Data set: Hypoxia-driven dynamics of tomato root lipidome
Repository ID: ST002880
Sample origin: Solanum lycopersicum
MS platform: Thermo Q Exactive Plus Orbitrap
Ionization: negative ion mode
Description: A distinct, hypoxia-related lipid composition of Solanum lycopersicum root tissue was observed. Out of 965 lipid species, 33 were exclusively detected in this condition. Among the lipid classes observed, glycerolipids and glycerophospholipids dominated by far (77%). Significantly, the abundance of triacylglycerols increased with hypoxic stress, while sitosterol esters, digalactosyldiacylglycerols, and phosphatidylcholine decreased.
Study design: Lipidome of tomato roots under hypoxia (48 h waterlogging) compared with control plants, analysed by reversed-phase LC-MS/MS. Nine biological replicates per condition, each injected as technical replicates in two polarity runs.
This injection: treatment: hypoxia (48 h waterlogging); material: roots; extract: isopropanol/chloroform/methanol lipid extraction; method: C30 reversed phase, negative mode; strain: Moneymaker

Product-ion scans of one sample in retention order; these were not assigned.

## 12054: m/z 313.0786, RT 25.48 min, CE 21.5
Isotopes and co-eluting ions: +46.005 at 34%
msms = [
    (75.0071, 8.31),
    (76.9345, 2.89),
    (91.0206, 100.00),
    (104.8931, 3.33),
    (144.9227, 5.24),
    (163.8390, 6.67),
    (171.0226, 3.20),
    (172.8336, 3.10)
]

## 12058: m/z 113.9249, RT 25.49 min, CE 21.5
msms = [
    (59.0488, 3.00),
    (68.9942, 100.00),
    (69.9976, 90.38),
    (97.9296, 8.67),
    (113.9249, 55.96)
]

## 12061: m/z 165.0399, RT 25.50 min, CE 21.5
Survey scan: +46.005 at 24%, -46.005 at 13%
msms = [
    (96.9589, 6.00),
    (121.0280, 35.94),
    (121.0639, 8.14),
    (121.9670, 6.18),
    (131.0180, 6.36),
    (142.8674, 6.19),
    (149.0084, 100.00),
    (165.0402, 74.61)
]

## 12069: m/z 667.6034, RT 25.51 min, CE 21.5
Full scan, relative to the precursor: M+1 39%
msms = [
    (56.9368, 2.63),
    (64.8838, 2.88),
    (87.0285, 2.89),
    (170.1714, 3.27),
    (173.9793, 3.00),
    (278.0936, 3.39),
    (462.8109, 3.70),
    (593.2717, 4.02),
    (623.6192, 4.59),
    (667.6037, 100.00)
]

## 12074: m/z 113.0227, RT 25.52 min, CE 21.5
msms = [
    (68.9942, 100.00)
]

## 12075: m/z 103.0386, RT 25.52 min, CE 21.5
msms = [
    (57.0331, 100.00),
    (59.0487, 29.81),
    (97.8580, 9.64),
    (100.9249, 10.78),
    (103.0386, 26.42)
]

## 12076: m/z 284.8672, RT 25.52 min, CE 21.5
msms = [
    (97.9441, 7.78),
    (112.9844, 12.27),
    (158.8892, 7.15),
    (194.8210, 5.90),
    (223.0284, 8.69),
    (252.8767, 100.00),
    (259.0290, 7.66)
]

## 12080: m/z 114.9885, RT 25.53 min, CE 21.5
msms = [
    (68.9942, 77.74),
    (71.0489, 4.75),
    (97.9299, 17.92),
    (99.9243, 100.00),
    (114.9883, 9.34)
]

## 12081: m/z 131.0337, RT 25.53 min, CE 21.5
msms = [
    (85.0646, 20.15),
    (87.0439, 64.21),
    (99.9242, 57.03),
    (113.9250, 100.00),
    (122.8714, 12.26),
    (131.0336, 30.27)
]

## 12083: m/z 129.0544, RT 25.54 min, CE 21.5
msms = [
    (58.6006, 31.08),
    (59.7474, 36.62),
    (71.1588, 52.25),
    (71.1607, 53.71),
    (71.1646, 100.00),
    (71.1677, 39.48),
    (74.9954, 38.23),
    (100.4639, 31.45),
    (107.9060, 35.13),
    (129.0543, 34.28)
]

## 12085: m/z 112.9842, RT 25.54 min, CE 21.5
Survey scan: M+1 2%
msms = [
    (68.9942, 100.00),
    (112.9842, 10.27)
]

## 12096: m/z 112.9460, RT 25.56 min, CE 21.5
msms = [
    (68.9943, 100.00)
]

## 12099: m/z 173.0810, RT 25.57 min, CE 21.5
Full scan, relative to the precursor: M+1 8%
msms = [
    (111.0803, 48.44),
    (115.9194, 4.74),
    (116.9269, 6.81),
    (129.8777, 9.22),
    (129.9462, 4.40),
    (173.0810, 100.00)
]

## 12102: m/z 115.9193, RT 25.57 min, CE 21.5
msms = [
    (99.9243, 12.30),
    (115.9193, 100.00)
]

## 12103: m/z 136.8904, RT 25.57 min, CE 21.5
msms = [
    (57.0861, 1.61),
    (66.0415, 1.61),
    (93.0330, 7.51),
    (93.0445, 4.58),
    (134.0829, 1.62),
    (136.8904, 100.00)
]

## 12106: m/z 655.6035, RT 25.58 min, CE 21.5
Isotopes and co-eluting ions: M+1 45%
msms = [
    (97.0580, 1.54),
    (176.8028, 1.45),
    (611.6109, 5.87),
    (655.6038, 100.00)
]

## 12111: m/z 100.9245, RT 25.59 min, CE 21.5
msms = [
    (90.9531, 2.40),
    (100.9245, 100.00)
]

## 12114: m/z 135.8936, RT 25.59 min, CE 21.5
msms = [
    (53.1907, 4.80),
    (65.1064, 4.78),
    (68.1122, 4.43),
    (71.1602, 8.12),
    (71.1644, 17.82),
    (86.6514, 4.51),
    (97.2642, 5.20),
    (133.4848, 5.83),
    (135.8936, 100.00)
]

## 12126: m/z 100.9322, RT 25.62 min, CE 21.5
msms = [
    (91.0101, 1.60),
    (100.9321, 100.00)
]

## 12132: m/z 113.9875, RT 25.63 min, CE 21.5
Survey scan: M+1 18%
msms = [
    (59.0487, 2.69),
    (68.9942, 100.00),
    (69.9976, 80.42),
    (97.9299, 3.70),
    (113.9876, 16.09)
]

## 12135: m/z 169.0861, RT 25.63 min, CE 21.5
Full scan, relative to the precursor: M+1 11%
msms = [
    (71.0483, 6.26),
    (73.9465, 5.82),
    (125.0958, 100.00),
    (169.0861, 37.40)
]

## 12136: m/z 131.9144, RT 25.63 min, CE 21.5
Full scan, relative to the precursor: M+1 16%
msms = [
    (52.3749, 2.85),
    (59.5308, 3.01),
    (65.3152, 3.65),
    (71.1613, 5.90),
    (71.1655, 13.54),
    (99.9243, 15.43),
    (100.9320, 4.74),
    (115.9194, 100.00)
]

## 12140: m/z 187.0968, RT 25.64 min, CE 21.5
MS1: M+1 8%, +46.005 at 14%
msms = [
    (82.9624, 2.94),
    (124.8945, 4.28),
    (125.0960, 44.68),
    (142.8972, 5.73),
    (143.8978, 12.18),
    (158.8921, 10.91),
    (159.8930, 20.17),
    (187.0968, 100.00)
]

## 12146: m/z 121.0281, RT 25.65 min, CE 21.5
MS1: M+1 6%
msms = [
    (65.3131, 3.12),
    (68.0421, 3.54),
    (70.4914, 26.20),
    (80.7060, 3.34),
    (121.0282, 100.00)
]

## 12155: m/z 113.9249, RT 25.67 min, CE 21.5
msms = [
    (57.0330, 3.44),
    (59.0487, 5.76),
    (68.9943, 100.00),
    (69.9976, 82.57),
    (97.9298, 5.42),
    (113.9249, 33.74)
]

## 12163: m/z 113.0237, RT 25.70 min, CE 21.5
msms = [
    (68.9942, 100.00)
]

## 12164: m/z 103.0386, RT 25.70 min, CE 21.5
msms = [
    (57.0331, 100.00),
    (59.0487, 20.53),
    (103.0386, 27.83)
]

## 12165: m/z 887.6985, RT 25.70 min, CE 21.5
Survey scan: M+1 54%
msms = [
    (79.0755, 80.37),
    (102.9169, 82.57),
    (182.2207, 98.63),
    (279.0319, 88.13),
    (412.6898, 100.00),
    (733.5452, 97.51)
]

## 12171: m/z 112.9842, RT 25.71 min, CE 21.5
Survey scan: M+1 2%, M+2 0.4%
msms = [
    (68.9942, 100.00),
    (112.9842, 9.70)
]

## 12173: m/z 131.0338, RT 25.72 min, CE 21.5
msms = [
    (85.0642, 20.62),
    (87.0435, 63.09),
    (99.9244, 40.65),
    (113.9250, 100.00),
    (131.0341, 35.18)
]

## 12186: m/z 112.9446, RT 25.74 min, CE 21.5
msms = [
    (68.9942, 100.00)
]

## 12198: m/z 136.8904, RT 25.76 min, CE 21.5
msms = [
    (64.0052, 1.86),
    (66.9582, 1.92),
    (93.0330, 9.42),
    (93.0444, 5.40),
    (136.8905, 100.00)
]

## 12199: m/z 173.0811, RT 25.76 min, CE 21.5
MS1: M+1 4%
msms = [
    (63.0090, 5.45),
    (93.0631, 5.99),
    (111.0803, 47.95),
    (115.9191, 5.60),
    (129.8777, 16.70),
    (131.1244, 7.34),
    (150.9617, 5.60),
    (173.0809, 100.00)
]

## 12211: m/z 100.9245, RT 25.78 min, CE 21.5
msms = [
    (57.0330, 2.08),
    (76.0921, 2.10),
    (100.9245, 100.00)
]

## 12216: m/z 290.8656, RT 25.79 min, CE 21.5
msms = [
    (50.9374, 2.84),
    (70.9497, 7.66),
    (70.9539, 11.33),
    (112.9841, 4.74),
    (122.0375, 3.13),
    (151.0344, 2.82),
    (164.8880, 12.56),
    (258.8757, 100.00),
    (290.8652, 4.03)
]

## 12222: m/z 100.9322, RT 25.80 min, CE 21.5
msms = [
    (99.9243, 31.91),
    (100.9245, 44.04),
    (100.9321, 100.00),
    (100.9445, 25.27)
]

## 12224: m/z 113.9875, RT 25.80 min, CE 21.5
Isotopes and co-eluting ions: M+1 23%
msms = [
    (57.0329, 2.40),
    (59.0486, 3.33),
    (68.9942, 100.00),
    (69.9976, 85.16),
    (97.9297, 8.40),
    (113.9876, 20.36)
]

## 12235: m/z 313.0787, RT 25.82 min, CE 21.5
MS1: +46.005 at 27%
msms = [
    (75.0071, 6.66),
    (91.0206, 100.00),
    (144.9222, 3.22),
    (163.8391, 5.12),
    (295.9898, 2.86),
    (297.0471, 7.75)
]

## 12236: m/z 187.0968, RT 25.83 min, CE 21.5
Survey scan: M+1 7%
msms = [
    (72.0139, 3.35),
    (96.8574, 4.29),
    (99.9247, 4.18),
    (115.9191, 6.72),
    (124.9525, 3.71),
    (125.0959, 52.10),
    (142.8969, 23.12),
    (143.8979, 28.64),
    (146.1408, 3.83),
    (158.8922, 35.67),
    (159.8929, 53.37),
    (187.0968, 100.00)
]

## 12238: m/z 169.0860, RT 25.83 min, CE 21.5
msms = [
    (112.1524, 5.83),
    (125.0597, 8.69),
    (125.0958, 100.00),
    (169.0856, 32.96)
]

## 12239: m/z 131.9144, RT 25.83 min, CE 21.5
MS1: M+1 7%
msms = [
    (64.5382, 2.23),
    (69.8031, 21.92),
    (69.8072, 5.73),
    (73.7282, 2.01),
    (97.2678, 2.50),
    (99.9243, 11.35),
    (100.9321, 6.68),
    (115.9194, 100.00)
]

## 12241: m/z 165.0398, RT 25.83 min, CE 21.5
msms = [
    (71.0433, 4.66),
    (121.0279, 20.17),
    (149.0085, 100.00),
    (165.0401, 72.36)
]

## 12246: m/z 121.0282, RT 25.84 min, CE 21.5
msms = [
    (53.6740, 3.44),
    (70.5875, 7.60),
    (70.5917, 16.25),
    (74.2352, 3.29),
    (83.2226, 4.15),
    (89.7540, 3.31),
    (121.0281, 100.00)
]

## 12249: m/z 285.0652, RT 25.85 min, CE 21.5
msms = [
    (86.0469, 6.27),
    (112.9839, 31.42),
    (158.8906, 10.46),
    (209.0123, 5.40),
    (223.0280, 28.74),
    (239.0598, 15.66),
    (252.8768, 100.00)
]

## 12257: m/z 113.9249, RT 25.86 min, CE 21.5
msms = [
    (59.0485, 2.58),
    (68.9943, 100.00),
    (69.9976, 84.42),
    (70.9344, 6.40),
    (70.9387, 6.21),
    (83.9531, 2.56),
    (97.9298, 7.65),
    (113.9249, 54.00)
]

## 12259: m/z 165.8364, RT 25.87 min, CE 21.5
msms = [
    (122.0323, 4.32),
    (136.9993, 2.98),
    (149.0083, 7.42),
    (165.8363, 100.00)
]

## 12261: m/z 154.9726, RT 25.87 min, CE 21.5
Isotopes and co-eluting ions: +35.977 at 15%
msms = [
    (58.9899, 11.27),
    (60.9856, 25.15),
    (68.9942, 14.23),
    (87.0073, 4.10),
    (110.9830, 3.04),
    (111.0801, 2.41),
    (112.9842, 100.00),
    (154.9729, 4.56)
]

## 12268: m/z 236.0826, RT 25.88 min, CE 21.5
msms = [
    (91.9295, 15.70),
    (103.9187, 21.77),
    (107.9245, 10.83),
    (174.0089, 21.59),
    (176.0248, 62.06),
    (178.0401, 100.00),
    (186.9889, 12.66),
    (203.9415, 13.48),
    (236.0826, 32.20)
]

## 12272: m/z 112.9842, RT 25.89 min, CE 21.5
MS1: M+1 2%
msms = [
    (68.9942, 100.00),
    (69.9765, 2.99),
    (112.9842, 9.79)
]

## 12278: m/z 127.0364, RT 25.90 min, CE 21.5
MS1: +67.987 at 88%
msms = [
    (70.0219, 91.65),
    (70.0263, 100.00),
    (83.0488, 29.44),
    (127.0388, 22.22)
]

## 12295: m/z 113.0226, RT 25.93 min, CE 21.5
msms = [
    (68.9942, 100.00)
]

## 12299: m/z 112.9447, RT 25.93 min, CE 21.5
msms = [
    (68.9942, 100.00)
]

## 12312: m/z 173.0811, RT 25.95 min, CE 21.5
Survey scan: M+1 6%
msms = [
    (59.0123, 7.40),
    (61.9868, 6.73),
    (78.9531, 5.45),
    (82.9000, 4.38),
    (99.9246, 9.52),
    (111.0802, 69.92),
    (112.9840, 7.35),
    (116.9273, 6.66),
    (129.8779, 83.74),
    (156.8943, 4.88),
    (173.0809, 100.00)
]

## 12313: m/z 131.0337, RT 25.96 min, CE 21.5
msms = [
    (78.8874, 13.32),
    (85.0644, 29.52),
    (87.0437, 53.47),
    (98.9384, 13.68),
    (99.9245, 54.88),
    (113.9249, 100.00),
    (131.0345, 32.76)
]

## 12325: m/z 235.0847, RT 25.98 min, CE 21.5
msms = [
    (90.9323, 52.29),
    (98.9478, 100.00),
    (102.9317, 17.55),
    (106.9269, 26.00),
    (128.9846, 12.79),
    (138.9398, 17.44),
    (140.9363, 35.13),
    (145.0156, 49.39),
    (146.9585, 32.69),
    (202.9378, 20.96)
]

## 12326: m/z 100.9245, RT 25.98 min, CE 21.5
msms = [
    (57.0331, 3.45),
    (66.0438, 3.40),
    (100.9246, 100.00)
]

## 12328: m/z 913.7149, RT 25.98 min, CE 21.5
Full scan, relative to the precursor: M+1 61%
msms = [
    (202.8131, 90.77),
    (535.2375, 100.00),
    (629.1738, 92.38),
    (768.1634, 85.55)
]

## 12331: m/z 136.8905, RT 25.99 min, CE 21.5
msms = [
    (93.0330, 19.95),
    (93.0441, 10.60),
    (120.0307, 4.18),
    (136.8905, 100.00)
]

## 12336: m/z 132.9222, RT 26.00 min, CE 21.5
msms = [
    (100.9321, 5.98),
    (115.9193, 100.00),
    (116.9194, 4.99),
    (132.9221, 21.44)
]

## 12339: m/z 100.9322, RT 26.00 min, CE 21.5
msms = [
    (99.9243, 32.03),
    (100.9245, 44.97),
    (100.9321, 100.00),
    (100.9441, 14.58)
]
